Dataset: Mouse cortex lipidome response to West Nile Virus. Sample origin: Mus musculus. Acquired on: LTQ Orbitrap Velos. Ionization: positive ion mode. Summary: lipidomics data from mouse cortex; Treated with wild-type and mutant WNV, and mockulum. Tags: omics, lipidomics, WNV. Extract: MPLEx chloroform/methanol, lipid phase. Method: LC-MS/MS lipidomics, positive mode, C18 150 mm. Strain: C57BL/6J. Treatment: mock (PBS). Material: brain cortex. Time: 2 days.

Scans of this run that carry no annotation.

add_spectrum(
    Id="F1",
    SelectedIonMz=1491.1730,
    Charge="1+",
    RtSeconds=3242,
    ms2=[(731.6382, 54), (745.7449, 3), (756.6428, 2), (760.6174, 75), (774.6177, 8), (914.6962, 2), (943.7194, 100)]
)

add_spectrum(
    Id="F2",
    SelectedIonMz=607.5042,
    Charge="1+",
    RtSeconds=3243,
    ms2=[(235.2727, 12), (261.1368, 8), (266.3348, 6), (277.2070, 8), (279.1836, 100), (281.1533, 10), (337.3079, 11), (369.4350, 9), (379.3764, 9), (534.1229, 8)]
)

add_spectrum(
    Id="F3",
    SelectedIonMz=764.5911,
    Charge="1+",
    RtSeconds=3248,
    ms2=[(124.9996, 8), (127.0035, 2), (184.0729, 100), (185.0766, 41), (186.0773, 43), (187.0807, 10)]
)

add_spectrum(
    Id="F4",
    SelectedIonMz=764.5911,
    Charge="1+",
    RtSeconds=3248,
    ms2=[(184.0141, 100), (184.9753, 23), (185.9587, 47), (187.1902, 4), (499.7588, 4), (554.4869, 5), (623.5092, 7)]
)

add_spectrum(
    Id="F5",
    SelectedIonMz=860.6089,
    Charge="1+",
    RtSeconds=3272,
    ms2=[(184.0890, 100), (399.3153, 7), (408.7255, 4), (550.6692, 26), (677.7913, 20), (797.5436, 11), (801.5063, 15)]
)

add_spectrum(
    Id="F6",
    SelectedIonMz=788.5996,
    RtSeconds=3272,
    ms2=[(184.0591, 100), (185.1328, 30), (186.0709, 4), (504.5034, 25), (548.5600, 13), (745.4637, 4), (770.6798, 5)]
)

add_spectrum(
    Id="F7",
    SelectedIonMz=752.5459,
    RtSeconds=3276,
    ms2=[(91.0541, 3), (99.1169, 4), (330.1582, 3), (354.2774, 6), (355.2830, 7), (609.5190, 10), (610.5263, 12), (611.5292, 100), (654.5720, 4), (752.5560, 4)]
)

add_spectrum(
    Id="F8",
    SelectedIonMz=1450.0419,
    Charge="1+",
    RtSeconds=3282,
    ms2=[(361.3723, 16), (362.3113, 11), (364.2871, 39), (365.2848, 24), (584.5822, 19), (724.5381, 66), (725.5494, 100), (726.5276, 62), (947.8759, 16), (948.8074, 22)]
)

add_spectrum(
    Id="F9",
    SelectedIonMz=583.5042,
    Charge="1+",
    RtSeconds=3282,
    ms2=[(144.9749, 19), (211.2665, 14), (227.2175, 28), (243.1994, 26), (267.2981, 19), (279.2751, 100), (285.2301, 22), (413.4941, 38), (481.5666, 14), (565.8188, 47)]
)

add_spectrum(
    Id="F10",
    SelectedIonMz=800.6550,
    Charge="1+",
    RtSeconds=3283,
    ms2=[(124.9993, 3), (139.0148, 4), (184.0729, 100), (185.0766, 20), (186.0770, 7), (198.0884, 70), (385.2788, 2), (659.5244, 2)]
)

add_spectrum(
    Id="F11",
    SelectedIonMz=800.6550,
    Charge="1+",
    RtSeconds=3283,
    ms2=[(183.9803, 13), (198.0465, 60), (616.4222, 3), (620.7220, 6), (638.6713, 3), (659.7023, 9), (676.7689, 12), (757.5988, 14), (780.7188, 4), (782.6519, 100)]
)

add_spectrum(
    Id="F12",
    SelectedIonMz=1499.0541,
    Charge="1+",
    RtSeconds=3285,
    ms2=[(635.5531, 66), (636.4523, 15), (724.5297, 31), (725.6123, 37), (738.4370, 17), (762.6378, 40), (774.5444, 20), (775.3782, 18), (776.5337, 100), (1456.0166, 26)]
)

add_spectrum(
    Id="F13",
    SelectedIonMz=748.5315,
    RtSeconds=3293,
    ms2=[(184.0203, 40), (197.9979, 7), (425.7758, 10), (507.2846, 7), (603.6243, 7), (624.6390, 8), (625.5688, 100), (649.5884, 7), (704.5468, 62), (705.5354, 11)]
)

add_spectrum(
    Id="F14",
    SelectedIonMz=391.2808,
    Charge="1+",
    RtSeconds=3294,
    ms2=[(292.2992, 28), (293.3023, 96), (391.2788, 100)]
)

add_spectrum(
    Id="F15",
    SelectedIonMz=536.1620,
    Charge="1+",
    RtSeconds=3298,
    ms2=[(149.0445, 62), (167.0550, 13), (221.0837, 14), (223.0629, 12), (281.0504, 86), (299.0609, 100), (341.0168, 11), (344.9755, 24), (359.0275, 16), (415.0355, 48)]
)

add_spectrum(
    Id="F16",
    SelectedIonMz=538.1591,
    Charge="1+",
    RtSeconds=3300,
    ms2=[(149.0444, 100), (151.0410, 29), (281.0503, 66), (282.0509, 29), (283.0474, 77), (299.0607, 80), (300.0614, 36), (301.0579, 99), (346.9730, 38), (417.0334, 66)]
)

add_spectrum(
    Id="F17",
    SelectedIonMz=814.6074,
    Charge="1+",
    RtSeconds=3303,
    ms2=[(124.9995, 3), (184.0728, 100), (185.0764, 38), (186.0772, 39), (187.0805, 9)]
)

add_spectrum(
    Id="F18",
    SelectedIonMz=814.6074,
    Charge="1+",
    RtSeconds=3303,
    ms2=[(167.8279, 4), (184.0148, 100), (185.0152, 53), (186.0205, 47), (187.0898, 8), (188.1487, 5), (529.5660, 5), (629.5932, 5), (716.6313, 3), (771.5994, 5)]
)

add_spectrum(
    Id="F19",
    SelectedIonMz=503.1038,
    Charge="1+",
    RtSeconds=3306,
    ms2=[(149.0443, 100), (167.0547, 19), (221.0832, 22), (281.0500, 54), (299.0606, 61), (326.9647, 10), (341.0169, 11), (344.9749, 42), (359.0269, 14), (415.0345, 27)]
)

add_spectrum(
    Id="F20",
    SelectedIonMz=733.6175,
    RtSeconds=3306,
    ms2=[(184.0045, 100), (292.3017, 7), (293.3132, 3), (715.6808, 6), (733.6259, 12)]
)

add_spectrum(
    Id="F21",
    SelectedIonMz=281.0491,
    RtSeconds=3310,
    ms2=[(152.1907, 8), (175.1796, 9), (176.1658, 9), (180.1864, 23), (181.0305, 25), (246.2558, 28), (263.2818, 100), (264.1571, 13), (266.0083, 22)]
)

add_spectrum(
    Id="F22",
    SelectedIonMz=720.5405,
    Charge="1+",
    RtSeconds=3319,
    ms2=[(367.3595, 3), (577.5760, 16), (578.5182, 15), (579.5577, 100), (659.8578, 4), (676.7117, 3), (702.9595, 4)]
)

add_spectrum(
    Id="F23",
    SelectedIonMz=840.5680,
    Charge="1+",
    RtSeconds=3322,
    ms2=[(124.9995, 3), (184.0726, 100), (185.0763, 36), (186.0770, 34), (187.0806, 7), (341.3020, 4), (655.5600, 12)]
)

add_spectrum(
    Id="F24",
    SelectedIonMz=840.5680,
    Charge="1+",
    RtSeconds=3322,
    ms2=[(185.0814, 6), (186.0573, 12), (187.1715, 12), (556.4338, 3), (655.6011, 100), (742.6974, 4), (795.4822, 4)]
)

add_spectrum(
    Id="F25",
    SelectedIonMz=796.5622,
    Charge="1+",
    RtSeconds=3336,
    ms2=[(415.4752, 4), (627.6907, 38), (653.7766, 80), (655.5381, 100), (733.0823, 4), (740.5784, 12)]
)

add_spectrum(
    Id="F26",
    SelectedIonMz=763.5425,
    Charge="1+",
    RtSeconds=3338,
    ms2=[(91.0539, 2), (124.9997, 3), (184.0727, 100), (185.0764, 33), (186.0771, 20), (187.0807, 3), (280.2987, 4), (378.2731, 3), (385.2706, 7), (386.2762, 6)]
)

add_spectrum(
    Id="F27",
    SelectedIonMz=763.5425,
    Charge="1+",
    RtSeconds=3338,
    ms2=[(183.8723, 4), (185.0996, 14), (185.9084, 4), (378.3130, 100), (379.1907, 33), (385.3329, 27), (386.4577, 44), (668.0924, 5), (745.7920, 36)]
)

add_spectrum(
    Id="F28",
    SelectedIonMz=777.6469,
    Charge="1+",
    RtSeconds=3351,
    ms2=[(184.0566, 53), (185.1979, 7), (403.2896, 6), (417.2750, 11), (438.1772, 11), (555.1230, 5), (598.8683, 12), (616.7261, 21), (637.6486, 100), (708.7975, 7)]
)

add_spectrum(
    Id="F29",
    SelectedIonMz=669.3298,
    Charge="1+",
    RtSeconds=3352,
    ms2=[(277.2631, 12), (295.2126, 100), (312.2515, 2), (339.9357, 34), (650.6100, 4), (651.5966, 17), (652.2626, 98)]
)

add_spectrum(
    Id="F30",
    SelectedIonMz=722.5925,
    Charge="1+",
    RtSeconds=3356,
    ms2=[(184.0570, 100), (185.0281, 26), (186.2172, 3), (423.2757, 3), (550.8763, 5), (625.4621, 6), (639.4125, 3), (692.1302, 4)]
)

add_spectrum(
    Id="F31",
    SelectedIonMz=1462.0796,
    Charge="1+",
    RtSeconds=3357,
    ms2=[(106.8485, 4), (184.0727, 100), (185.0775, 4), (577.5240, 9), (578.5132, 8), (603.5306, 14), (604.5387, 8), (1157.2101, 6), (1183.8883, 5), (1297.9402, 11)]
)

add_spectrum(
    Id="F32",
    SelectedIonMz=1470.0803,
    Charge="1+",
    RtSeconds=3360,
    ms2=[(603.7946, 53), (720.7395, 63), (721.6624, 100), (734.5037, 45), (748.7136, 25), (749.9717, 28), (762.4510, 40), (931.8729, 32), (932.5615, 20), (1151.9445, 37)]
)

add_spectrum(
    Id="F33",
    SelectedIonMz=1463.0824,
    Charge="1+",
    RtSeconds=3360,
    ms2=[(720.6958, 100), (721.7305, 26), (722.4304, 3), (732.8094, 4), (735.8939, 4), (744.6777, 85), (745.6173, 6), (758.6714, 13), (770.5459, 5), (904.0677, 5)]
)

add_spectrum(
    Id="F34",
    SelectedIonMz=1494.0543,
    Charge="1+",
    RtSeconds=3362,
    ms2=[(720.6064, 100), (721.6152, 32), (734.5979, 14), (735.5952, 5), (774.6375, 72), (775.6314, 23), (788.6227, 15), (789.6088, 5), (957.6825, 11), (958.7281, 4)]
)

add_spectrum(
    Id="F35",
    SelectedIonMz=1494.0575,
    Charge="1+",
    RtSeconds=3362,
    ms2=[(718.5790, 3), (719.5848, 4), (720.5928, 100), (734.5725, 12), (774.5988, 70), (775.5956, 5), (788.6080, 16), (903.7588, 4), (957.6671, 10), (1435.1320, 5)]
)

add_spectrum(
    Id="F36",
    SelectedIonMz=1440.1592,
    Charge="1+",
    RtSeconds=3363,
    ms2=[(720.7281, 100), (721.7960, 15), (805.7665, 25), (844.5399, 10), (1020.6174, 8), (1142.3695, 28), (1164.5592, 9), (1264.6552, 24), (1351.4050, 10), (1381.1560, 13)]
)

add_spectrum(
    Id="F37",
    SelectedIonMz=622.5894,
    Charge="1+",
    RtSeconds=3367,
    ms2=[(184.0727, 33), (262.2494, 16), (271.2068, 8), (433.1551, 8), (434.1552, 22), (454.2167, 12), (509.2804, 31), (510.1933, 8), (510.2829, 100), (566.3460, 14)]
)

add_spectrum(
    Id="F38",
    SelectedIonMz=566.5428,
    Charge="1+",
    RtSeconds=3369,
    ms2=[(106.8505, 15), (152.9225, 13), (262.2526, 61), (263.2553, 100), (264.2580, 50), (280.2616, 15), (284.2906, 21), (340.0016, 19), (352.0971, 15), (510.2860, 23)]
)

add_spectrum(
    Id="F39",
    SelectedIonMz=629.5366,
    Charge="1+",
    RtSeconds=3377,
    ms2=[(203.1195, 3), (204.1262, 3), (269.2299, 3), (270.1961, 5), (341.2871, 50), (342.3076, 100), (343.2938, 65)]
)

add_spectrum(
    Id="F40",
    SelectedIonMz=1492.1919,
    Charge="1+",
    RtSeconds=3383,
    ms2=[(746.6140, 100), (747.6035, 32), (760.6469, 15), (761.7040, 5), (929.6616, 8), (930.6965, 3), (1433.1771, 3), (1434.2469, 2)]
)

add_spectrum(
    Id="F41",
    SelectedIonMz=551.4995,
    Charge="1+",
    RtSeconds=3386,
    ms2=[(123.1040, 9), (125.0108, 4), (137.0809, 6), (151.1327, 7), (165.0374, 6), (221.1432, 13), (239.1723, 100), (240.1264, 5), (267.2696, 4), (422.3850, 51)]
)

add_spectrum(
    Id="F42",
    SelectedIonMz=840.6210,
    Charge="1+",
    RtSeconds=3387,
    ms2=[(183.9911, 100), (184.9921, 19), (186.0729, 12), (479.3317, 3), (556.6165, 2), (584.4575, 2), (601.5258, 2), (655.6029, 37), (742.7565, 9), (822.7106, 6)]
)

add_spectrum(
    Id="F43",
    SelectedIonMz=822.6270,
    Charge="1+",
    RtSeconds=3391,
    ms2=[(183.9899, 100), (185.1028, 10), (186.0345, 6), (462.3537, 3), (639.6350, 6), (642.7101, 22), (660.7552, 11), (681.7029, 13), (763.5790, 13)]
)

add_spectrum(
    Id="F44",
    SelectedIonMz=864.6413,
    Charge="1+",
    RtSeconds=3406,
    ms2=[(184.0762, 100), (305.2557, 6), (522.5634, 23), (582.2936, 3), (631.3795, 8), (657.7906, 13), (687.3184, 4), (763.7242, 38)]
)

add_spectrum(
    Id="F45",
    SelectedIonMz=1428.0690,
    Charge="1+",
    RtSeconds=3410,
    ms2=[(364.3021, 21), (389.3786, 7), (535.4169, 3), (611.6570, 12), (658.4914, 3), (676.5687, 8), (734.6304, 6), (752.5740, 100), (898.7601, 7), (974.8079, 8)]
)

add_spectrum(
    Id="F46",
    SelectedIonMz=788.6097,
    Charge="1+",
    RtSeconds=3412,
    ms2=[(183.9650, 100), (264.2650, 3), (550.4886, 5), (608.6898, 21), (610.4647, 3), (626.8162, 4), (729.6049, 12)]
)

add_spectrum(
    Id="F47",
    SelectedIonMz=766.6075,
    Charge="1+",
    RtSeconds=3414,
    ms2=[(124.9995, 3), (184.0728, 100), (185.0765, 42), (186.0771, 46), (187.0806, 11)]
)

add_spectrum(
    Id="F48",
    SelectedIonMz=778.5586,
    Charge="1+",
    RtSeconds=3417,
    ms2=[(197.9337, 11), (385.3568, 29), (386.3043, 9), (387.3429, 57), (390.2611, 15), (392.4128, 72), (393.3014, 100), (394.2447, 36), (734.5199, 8), (760.5796, 49)]
)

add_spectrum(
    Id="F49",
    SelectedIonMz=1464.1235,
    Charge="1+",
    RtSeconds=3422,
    ms2=[(393.7210, 9), (662.8533, 10), (804.8864, 3), (886.6820, 100), (952.6665, 5), (1130.5044, 17), (1404.2622, 5)]
)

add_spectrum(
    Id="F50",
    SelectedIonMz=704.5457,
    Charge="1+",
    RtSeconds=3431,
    ms2=[(212.2092, 12), (254.1292, 4), (313.1512, 19), (341.3026, 32), (364.1947, 16), (365.2367, 23), (366.3039, 79), (391.3022, 100), (392.3489, 24), (686.8085, 28)]
)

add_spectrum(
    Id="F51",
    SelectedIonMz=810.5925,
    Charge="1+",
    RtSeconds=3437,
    ms2=[(146.9813, 100), (184.0733, 9), (202.2128, 2), (467.2481, 5), (605.5486, 48), (627.5316, 64), (751.1051, 2), (751.5222, 17), (769.6309, 2), (810.5906, 8)]
)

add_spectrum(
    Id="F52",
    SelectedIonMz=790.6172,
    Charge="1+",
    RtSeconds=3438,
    ms2=[(184.0002, 100), (184.9840, 28), (185.9951, 13)]
)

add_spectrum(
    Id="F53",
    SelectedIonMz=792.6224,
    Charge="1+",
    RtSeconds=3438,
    ms2=[(124.9996, 3), (184.0728, 100), (185.0764, 42), (186.0771, 42), (187.0804, 9)]
)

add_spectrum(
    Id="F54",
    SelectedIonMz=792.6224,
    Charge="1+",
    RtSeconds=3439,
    ms2=[(184.1267, 100), (185.0109, 39), (186.0573, 34), (187.1277, 17), (527.4778, 3), (607.6791, 3), (651.6761, 24), (747.6080, 4), (749.5601, 23)]
)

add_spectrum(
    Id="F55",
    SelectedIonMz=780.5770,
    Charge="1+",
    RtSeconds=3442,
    ms2=[(391.3519, 43), (456.1303, 28), (519.0536, 5), (628.9757, 6), (637.9457, 21), (639.5966, 100), (654.3553, 43)]
)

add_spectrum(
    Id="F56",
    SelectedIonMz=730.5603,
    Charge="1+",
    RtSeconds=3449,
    ms2=[(95.0853, 5), (121.1011, 5), (292.2997, 6), (293.3024, 6), (339.2883, 62), (340.2918, 100), (341.2944, 56), (390.2751, 9), (391.2789, 14), (392.2818, 11)]
)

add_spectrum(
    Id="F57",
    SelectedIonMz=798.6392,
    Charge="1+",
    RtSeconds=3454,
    ms2=[(95.0851, 4), (120.9657, 28), (145.9970, 6), (164.0077, 29), (184.0727, 100), (307.2991, 11), (487.2205, 17), (657.5175, 36), (675.5340, 5), (755.4943, 29)]
)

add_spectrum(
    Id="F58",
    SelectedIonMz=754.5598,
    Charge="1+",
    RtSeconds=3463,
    ms2=[(361.2376, 14), (362.2713, 26), (363.3149, 17), (390.3503, 4), (392.2614, 65), (393.2658, 100), (394.3308, 52), (574.5604, 14), (592.6812, 7), (736.5597, 33)]
)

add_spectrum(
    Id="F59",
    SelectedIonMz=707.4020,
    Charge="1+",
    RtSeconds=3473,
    ms2=[(184.1193, 4), (321.9666, 28), (333.3741, 24), (351.3218, 100), (371.0494, 3), (609.5303, 3), (688.5555, 3), (690.3114, 53)]
)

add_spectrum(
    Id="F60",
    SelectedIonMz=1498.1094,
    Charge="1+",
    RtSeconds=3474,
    ms2=[(392.3739, 37), (579.6200, 43), (605.4941, 79), (655.6451, 80), (746.5701, 63), (752.6400, 52), (763.7126, 62), (778.7092, 100), (796.7635, 71), (1436.9734, 34)]
)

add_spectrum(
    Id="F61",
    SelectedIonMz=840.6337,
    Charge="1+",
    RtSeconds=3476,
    ms2=[(183.9840, 100), (185.0333, 13), (186.0770, 4), (655.7031, 41)]
)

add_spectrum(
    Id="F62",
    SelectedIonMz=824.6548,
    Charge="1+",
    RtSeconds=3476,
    ms2=[(124.9994, 6), (184.0727, 100), (185.0764, 14), (186.0772, 5), (252.2671, 4), (264.2678, 22), (278.2841, 2)]
)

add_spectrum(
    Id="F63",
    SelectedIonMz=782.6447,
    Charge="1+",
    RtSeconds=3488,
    ms2=[(124.9995, 2), (146.9810, 2), (184.0728, 100), (250.2522, 4), (251.2560, 4), (262.2524, 21), (263.2556, 21), (264.2576, 5), (281.2657, 2), (602.5767, 3)]
)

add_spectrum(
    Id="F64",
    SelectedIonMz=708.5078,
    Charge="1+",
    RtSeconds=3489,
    ms2=[(440.2062, 2), (495.2646, 23), (496.2681, 49), (551.3274, 31), (552.3306, 100), (607.3892, 13), (608.3927, 76), (664.4553, 20)]
)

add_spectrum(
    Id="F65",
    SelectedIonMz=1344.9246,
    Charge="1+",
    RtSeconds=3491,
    ms2=[(473.4958, 16), (499.5090, 11), (596.5348, 8), (615.8657, 9), (625.6373, 12), (709.4034, 13), (740.5693, 7), (888.7225, 21), (1327.3485, 100), (1328.0035, 67)]
)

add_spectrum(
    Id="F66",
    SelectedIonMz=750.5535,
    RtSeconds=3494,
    ms2=[(164.0078, 8), (184.0731, 23), (264.2675, 5), (361.2757, 6), (495.2560, 5), (606.5512, 7), (607.5557, 35), (608.5596, 33), (609.5627, 100), (707.5024, 6)]
)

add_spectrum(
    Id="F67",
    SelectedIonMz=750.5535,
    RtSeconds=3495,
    ms2=[(364.2269, 4), (365.2642, 2), (390.2016, 7), (605.6703, 2), (606.5771, 21), (607.6179, 53), (608.6024, 85), (609.6090, 100), (663.4365, 3), (707.5084, 9)]
)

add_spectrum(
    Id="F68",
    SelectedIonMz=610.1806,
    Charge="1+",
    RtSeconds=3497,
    ms2=[(149.0444, 17), (221.0836, 30), (239.0941, 13), (281.0504, 16), (285.0088, 30), (299.0608, 20), (355.0689, 100), (400.9837, 12), (415.0351, 9), (418.9939, 7)]
)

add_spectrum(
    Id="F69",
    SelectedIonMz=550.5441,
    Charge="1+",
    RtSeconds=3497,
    ms2=[(264.2189, 38), (265.2241, 69), (266.2127, 29), (282.2206, 5), (283.2466, 8), (284.2566, 5), (519.5831, 4), (520.5734, 17), (531.6265, 18), (532.5637, 100)]
)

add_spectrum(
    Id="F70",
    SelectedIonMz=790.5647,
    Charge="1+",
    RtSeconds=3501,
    ms2=[(124.9994, 2), (184.0727, 100), (185.0763, 22), (186.0772, 8), (385.2722, 11), (406.3055, 3)]
)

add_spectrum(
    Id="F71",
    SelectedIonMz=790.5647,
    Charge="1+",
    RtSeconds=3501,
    ms2=[(183.9711, 100), (185.0800, 25), (186.0644, 7), (385.3024, 18), (406.3165, 70), (508.1348, 6), (649.5903, 10), (692.6443, 9), (747.5847, 18), (772.4757, 25)]
)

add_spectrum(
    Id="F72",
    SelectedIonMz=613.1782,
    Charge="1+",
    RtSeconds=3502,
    ms2=[(149.0445, 35), (221.0836, 35), (222.0836, 26), (285.0083, 26), (286.0084, 34), (287.0055, 36), (355.0687, 45), (356.0691, 80), (357.0664, 90), (358.0664, 100)]
)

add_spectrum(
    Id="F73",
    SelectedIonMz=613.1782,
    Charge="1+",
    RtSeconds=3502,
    ms2=[(222.0982, 5), (282.0671, 5), (355.0778, 37), (356.0452, 84), (357.0309, 100), (358.0442, 97), (373.1445, 6), (580.2390, 16), (594.5371, 12), (596.2277, 6)]
)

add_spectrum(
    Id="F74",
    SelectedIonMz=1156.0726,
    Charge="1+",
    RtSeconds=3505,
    ms2=[(505.3516, 11), (521.4117, 19), (528.8599, 14), (552.5090, 14), (588.6506, 60), (589.5868, 100), (590.5770, 42), (768.5156, 11), (1012.7216, 10), (1094.5681, 26)]
)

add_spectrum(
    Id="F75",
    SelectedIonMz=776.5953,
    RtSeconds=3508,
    ms2=[(184.0746, 51), (385.3065, 8), (392.3105, 29), (414.2736, 12), (465.3223, 4), (483.4297, 5), (492.5994, 3), (635.6742, 12), (733.6208, 100), (758.5067, 4)]
)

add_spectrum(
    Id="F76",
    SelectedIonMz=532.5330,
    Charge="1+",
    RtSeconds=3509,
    ms2=[(93.0697, 2), (264.2681, 55), (265.2714, 100), (266.2747, 48), (285.2980, 3), (308.2941, 4), (309.2976, 9), (310.3006, 4), (532.5352, 43)]
)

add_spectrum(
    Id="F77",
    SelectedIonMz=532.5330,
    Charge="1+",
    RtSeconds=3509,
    ms2=[(248.2583, 3), (264.2181, 57), (265.2358, 100), (266.2241, 53), (284.3491, 4), (285.3000, 5), (286.3094, 5), (308.2631, 2), (309.3116, 6), (310.2493, 2)]
)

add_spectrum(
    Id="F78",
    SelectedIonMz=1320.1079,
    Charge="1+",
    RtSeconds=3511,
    ms2=[(523.3646, 56), (669.5029, 100), (674.1801, 54), (692.5524, 61), (693.4351, 57), (792.5446, 43), (802.6157, 57), (1071.8738, 73), (1224.8772, 58), (1257.9778, 47)]
)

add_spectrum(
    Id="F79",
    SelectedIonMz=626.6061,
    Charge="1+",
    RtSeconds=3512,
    ms2=[(262.2903, 38), (264.2975, 6), (339.3097, 11), (340.4008, 11), (527.7922, 4), (563.6450, 8), (581.5816, 7), (596.6664, 4), (608.6944, 13), (626.6124, 100)]
)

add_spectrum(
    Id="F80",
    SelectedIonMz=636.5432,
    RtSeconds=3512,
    ms2=[(307.3134, 23), (308.3194, 21), (313.3419, 25), (314.3415, 42), (315.3489, 32), (339.9144, 19), (538.3614, 21), (580.4771, 12), (618.5311, 74), (619.4987, 100)]
)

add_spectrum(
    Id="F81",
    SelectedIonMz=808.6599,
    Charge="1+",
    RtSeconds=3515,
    ms2=[(124.9998, 3), (184.0727, 100), (185.0764, 14), (186.0775, 9), (264.2677, 14)]
)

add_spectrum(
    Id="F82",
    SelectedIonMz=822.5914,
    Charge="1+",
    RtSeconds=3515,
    ms2=[(184.0103, 17), (681.6040, 100), (682.5142, 3), (763.6907, 3), (779.4949, 2)]
)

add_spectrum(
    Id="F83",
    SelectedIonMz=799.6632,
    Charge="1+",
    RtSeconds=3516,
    ms2=[(184.0575, 47), (636.9912, 41), (658.7485, 63), (701.8082, 28), (740.6598, 100), (756.5797, 82), (757.4429, 66), (781.9132, 55), (790.1293, 27), (799.6564, 87)]
)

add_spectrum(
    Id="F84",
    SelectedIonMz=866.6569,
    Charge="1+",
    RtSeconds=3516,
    ms2=[(184.0378, 100), (209.1516, 8), (582.3429, 11), (628.5972, 10), (681.7434, 14), (683.8259, 9), (824.8126, 9), (830.7014, 10), (848.8718, 9), (857.2842, 8)]
)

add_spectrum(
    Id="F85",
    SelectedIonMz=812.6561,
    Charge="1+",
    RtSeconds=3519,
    ms2=[(184.0054, 59), (207.9047, 52), (605.7163, 51), (627.5825, 71), (629.5639, 27), (671.6875, 38), (714.4762, 82), (725.7291, 47), (753.5302, 100), (769.5057, 41)]
)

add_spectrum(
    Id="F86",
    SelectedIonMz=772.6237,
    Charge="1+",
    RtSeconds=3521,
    ms2=[(184.0118, 100), (480.3540, 2), (504.3456, 9), (532.3721, 3), (631.6147, 20), (712.6588, 6), (713.5579, 27)]
)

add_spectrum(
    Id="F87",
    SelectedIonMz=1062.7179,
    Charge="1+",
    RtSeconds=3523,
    ms2=[(411.9201, 9), (421.1857, 6), (424.1249, 22), (428.3693, 5), (478.2803, 4), (480.3698, 5), (498.3002, 100), (641.6363, 7), (1027.0223, 6), (1044.7490, 16)]
)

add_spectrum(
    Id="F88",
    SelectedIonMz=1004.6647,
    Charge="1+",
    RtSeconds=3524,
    ms2=[(219.0434, 33), (373.0913, 38), (613.6920, 21), (749.7009, 19), (786.5957, 46), (834.7091, 39), (892.5840, 15), (948.7301, 100), (961.7065, 16), (985.9291, 21)]
)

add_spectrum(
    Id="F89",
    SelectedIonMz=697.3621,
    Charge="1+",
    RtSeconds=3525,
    ms2=[(305.2825, 15), (323.2833, 100), (339.9519, 26), (679.1202, 5), (680.2326, 72)]
)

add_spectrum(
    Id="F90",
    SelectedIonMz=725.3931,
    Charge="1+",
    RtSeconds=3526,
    ms2=[(361.3232, 42), (364.1850, 100), (365.3010, 44), (409.3372, 18), (483.3074, 27), (563.5662, 68), (601.5669, 24), (627.5197, 93), (681.5504, 36), (707.6302, 52)]
)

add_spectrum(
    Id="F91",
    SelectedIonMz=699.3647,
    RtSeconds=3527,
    ms2=[(305.3066, 17), (323.3436, 70), (324.3636, 29), (325.3426, 27), (339.9915, 7), (341.0683, 6), (341.9867, 15), (601.7529, 6), (681.0616, 24), (682.3158, 100)]
)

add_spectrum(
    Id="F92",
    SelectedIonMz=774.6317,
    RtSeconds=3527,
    ms2=[(183.9854, 100), (184.9956, 4), (186.0779, 7), (267.8995, 4), (354.2582, 3), (505.3448, 3), (506.4980, 5), (633.4849, 8), (732.8644, 4), (756.4711, 4)]
)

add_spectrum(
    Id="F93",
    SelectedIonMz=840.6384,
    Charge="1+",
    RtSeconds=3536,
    ms2=[(184.0134, 100), (207.8876, 2), (524.4448, 2), (633.5806, 3), (655.6177, 46), (660.7202, 4), (742.6284, 3), (753.5764, 3)]
)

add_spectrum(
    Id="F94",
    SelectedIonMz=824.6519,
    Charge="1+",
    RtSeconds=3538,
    ms2=[(184.0290, 2), (423.4408, 1), (641.5609, 1), (765.5569, 4), (781.6804, 1), (824.6438, 100)]
)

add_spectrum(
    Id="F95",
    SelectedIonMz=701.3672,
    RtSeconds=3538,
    ms2=[(324.2993, 38), (325.3990, 70), (326.3873, 29), (327.2697, 10), (342.0218, 21), (342.9883, 18), (641.9323, 10), (682.8808, 27), (683.6760, 60), (684.4373, 100)]
)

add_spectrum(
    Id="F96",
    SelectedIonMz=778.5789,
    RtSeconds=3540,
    ms2=[(387.2755, 21), (390.4145, 9), (392.3394, 100), (393.4097, 7), (394.4243, 3), (615.4736, 6), (637.6290, 46), (655.6157, 6), (735.5603, 94), (760.7024, 24)]
)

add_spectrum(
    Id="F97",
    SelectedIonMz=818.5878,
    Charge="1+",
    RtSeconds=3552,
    ms2=[(104.1066, 5), (120.9659, 27), (164.0079, 47), (184.0729, 100), (633.5867, 9), (655.5645, 30), (677.5463, 57), (720.4933, 10), (759.5284, 8), (775.5239, 7)]
)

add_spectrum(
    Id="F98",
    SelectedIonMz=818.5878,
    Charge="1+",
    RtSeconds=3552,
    ms2=[(220.2190, 14), (628.8657, 15), (633.6528, 54), (656.5195, 27), (677.7645, 93), (686.8533, 14), (695.6190, 26), (720.5780, 13), (759.7317, 35), (775.6415, 100)]
)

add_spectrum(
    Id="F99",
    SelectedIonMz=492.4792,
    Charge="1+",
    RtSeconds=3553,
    ms2=[(95.0855, 3), (97.1012, 3), (109.1011, 3), (111.1168, 3), (135.1167, 3), (149.1324, 3), (228.2319, 100), (247.2417, 11), (265.2523, 13), (282.2788, 34)]
)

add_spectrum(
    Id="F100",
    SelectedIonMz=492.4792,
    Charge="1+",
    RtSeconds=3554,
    ms2=[(205.1226, 2), (229.7983, 3), (247.1926, 7), (265.2599, 6), (282.2068, 100), (474.5199, 26), (475.7390, 2)]
)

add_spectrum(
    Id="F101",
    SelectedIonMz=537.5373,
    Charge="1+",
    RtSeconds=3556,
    ms2=[(123.0801, 10), (169.1725, 13), (239.2213, 23), (339.8454, 22), (457.4146, 20), (465.5485, 60), (482.3551, 23), (493.0694, 13), (519.3709, 100), (520.1027, 31)]
)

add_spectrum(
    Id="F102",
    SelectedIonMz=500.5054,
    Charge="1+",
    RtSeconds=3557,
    ms2=[(154.9876, 39), (180.1612, 100), (234.1752, 36)]
)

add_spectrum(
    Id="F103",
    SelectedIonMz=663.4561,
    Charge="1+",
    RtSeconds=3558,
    ms2=[(383.1395, 5), (384.1432, 6), (439.2024, 22), (440.2058, 36), (495.2647, 42), (496.2678, 100), (551.3268, 5), (552.3304, 21), (608.3918, 2)]
)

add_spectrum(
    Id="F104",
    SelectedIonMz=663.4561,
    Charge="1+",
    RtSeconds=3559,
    ms2=[(551.4064, 4), (552.3211, 13), (607.4131, 12), (608.4495, 100), (646.6824, 24)]
)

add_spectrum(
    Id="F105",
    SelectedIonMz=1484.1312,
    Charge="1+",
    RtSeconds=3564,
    ms2=[(389.3625, 20), (392.2459, 34), (563.5695, 4), (639.6967, 11), (704.7161, 19), (735.6183, 5), (780.6204, 100), (954.7322, 5), (1030.8870, 13), (1423.9802, 3)]
)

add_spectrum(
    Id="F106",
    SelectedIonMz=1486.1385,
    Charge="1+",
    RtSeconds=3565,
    ms2=[(389.2780, 14), (392.2701, 34), (393.3408, 25), (704.5912, 12), (705.5574, 18), (706.6736, 11), (780.5910, 48), (781.6298, 100), (782.6182, 66), (1032.8624, 15)]
)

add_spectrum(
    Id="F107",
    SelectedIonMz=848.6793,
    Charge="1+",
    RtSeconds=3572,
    ms2=[(184.0660, 100), (663.7394, 10), (695.3828, 14), (711.7123, 19), (725.3345, 7), (726.1390, 13), (730.2834, 8), (790.5475, 22), (805.6770, 10), (830.0116, 17)]
)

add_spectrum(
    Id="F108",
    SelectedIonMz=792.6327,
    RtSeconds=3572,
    ms2=[(183.9764, 100), (184.9768, 29), (186.0445, 11), (651.5449, 39)]
)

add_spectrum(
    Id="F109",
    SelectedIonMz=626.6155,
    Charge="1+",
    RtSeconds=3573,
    ms2=[(262.1710, 9), (297.0907, 11), (342.2105, 13), (343.7122, 8), (437.4868, 8), (503.8491, 12), (563.4753, 7), (581.4939, 17), (608.6386, 100), (609.4827, 15)]
)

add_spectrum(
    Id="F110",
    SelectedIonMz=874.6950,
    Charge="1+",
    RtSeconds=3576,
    ms2=[(456.1049, 28), (477.3685, 34), (687.6813, 23), (689.7180, 53), (733.5626, 27), (784.6790, 34), (815.5610, 90), (816.5598, 34), (856.7223, 100), (860.4125, 33)]
)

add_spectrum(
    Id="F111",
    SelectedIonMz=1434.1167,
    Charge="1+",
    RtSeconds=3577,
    ms2=[(367.6579, 23), (562.3327, 24), (704.6307, 26), (730.5520, 100), (781.5135, 32), (948.7990, 37), (980.4034, 53), (981.0098, 48), (1316.0387, 47), (1344.6960, 34)]
)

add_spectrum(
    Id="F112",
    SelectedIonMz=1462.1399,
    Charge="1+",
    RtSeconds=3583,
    ms2=[(364.3016, 15), (392.3530, 23), (589.7357, 15), (590.6938, 19), (730.6466, 42), (731.6198, 100), (732.7141, 54), (953.9867, 15), (954.9065, 17), (982.9686, 28)]
)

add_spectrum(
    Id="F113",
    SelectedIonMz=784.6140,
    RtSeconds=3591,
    ms2=[(95.0854, 4), (124.9996, 4), (146.9813, 12), (184.0729, 100), (185.0765, 9), (264.2681, 8), (265.2713, 8), (359.3127, 5), (579.5325, 4), (643.5928, 11)]
)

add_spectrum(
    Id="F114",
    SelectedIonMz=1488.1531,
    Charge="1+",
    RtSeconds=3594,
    ms2=[(390.2661, 30), (391.3406, 23), (730.5963, 23), (731.6366, 43), (732.6556, 50), (756.6815, 37), (757.6234, 100), (758.6429, 44), (782.6880, 23), (1008.9418, 36)]
)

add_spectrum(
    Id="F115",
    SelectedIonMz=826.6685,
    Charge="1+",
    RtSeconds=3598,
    ms2=[(184.1235, 15), (429.4802, 4), (683.6958, 7), (684.5566, 10), (685.6920, 100), (703.6285, 7), (728.5551, 8), (783.6376, 68), (790.9482, 4), (808.6884, 11)]
)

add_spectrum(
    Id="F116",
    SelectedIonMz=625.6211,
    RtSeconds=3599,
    ms2=[(232.9949, 15), (239.2339, 23), (339.3554, 100), (368.2894, 27), (414.5020, 17), (485.5274, 34), (505.4665, 43), (533.6855, 17), (609.4374, 18), (611.6907, 23)]
)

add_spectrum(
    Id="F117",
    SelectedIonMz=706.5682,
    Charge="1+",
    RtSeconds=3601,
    ms2=[(230.0990, 36), (369.3027, 74), (437.2293, 53), (461.6814, 35), (566.4856, 45), (582.2190, 72), (582.8503, 42), (591.7755, 92), (652.5176, 75), (680.2305, 100)]
)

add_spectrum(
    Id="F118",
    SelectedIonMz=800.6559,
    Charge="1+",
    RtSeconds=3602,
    ms2=[(184.0324, 100), (390.2451, 5), (529.3434, 4), (617.6556, 22), (642.6575, 5), (659.6594, 80), (757.4896, 28), (782.8944, 11)]
)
